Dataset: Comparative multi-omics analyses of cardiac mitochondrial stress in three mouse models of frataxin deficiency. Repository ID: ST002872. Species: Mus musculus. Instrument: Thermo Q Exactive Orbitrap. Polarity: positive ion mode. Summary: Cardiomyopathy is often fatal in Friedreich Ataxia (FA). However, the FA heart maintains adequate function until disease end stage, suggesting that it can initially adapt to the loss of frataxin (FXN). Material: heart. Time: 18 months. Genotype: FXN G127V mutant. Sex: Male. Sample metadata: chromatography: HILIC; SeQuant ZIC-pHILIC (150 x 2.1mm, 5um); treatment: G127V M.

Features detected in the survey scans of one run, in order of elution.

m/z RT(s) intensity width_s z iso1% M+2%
262.982 856 2.7e4 30 - - -
247.004 857 2.7e4 31 - - -
298.944 857 2.4e4 28 - - -
172.097 859 5.7e4 375 - - -
160.133 859 5.0e4 9 - - -
313.064 860 2.0e5 15 1 11 -
335.046 860 3.2e4 11 - - -
249.072 861 1.1e5 15 - - -
397.103 861 4.7e4 16 - - -
242.161 861 3.9e4 18 - - -
271.054 861 2.6e4 12 - - -
433.024 861 2.3e4 8 - - -
143.118 863 5.4e4 374 - - -
183.077 864 2.8e4 268 - - -
412.005 868 5.7e4 13 - - -
336.140 868 2.7e4 13 - - -
347.229 868 2.3e4 27 - - -
509.972 869 5.0e4 15 - - -
332.020 869 4.6e4 13 - - -
385.068 871 2.2e5 15 1 12 -
746.099 871 9.8e4 17 1 28 -
300.974 871 2.7e4 20 - - -
297.907 871 2.7e4 21 - - -
356.076 871 2.7e4 26 - - -
768.081 871 2.4e4 17 - - -
350.031 872 3.2e4 13 - - -
127.061 872 2.9e4 127 - - -
252.977 872 2.4e4 12 - - -
224.992 872 2.3e4 15 - - -
395.874 872 2.2e4 11 - - -
142.939 873 2.1e5 21 - - -
260.002 873 8.2e4 20 - - -
244.024 873 5.2e4 19 - - -
133.028 873 2.7e4 11 - - -
137.983 875 6.4e4 15 - - -
355.057 876 6.0e4 17 - - -
320.020 876 2.6e4 15 - - -
183.965 877 1.9e5 20 - - -
262.888 877 1.1e5 17 - - -
257.933 877 4.4e4 15 - - -
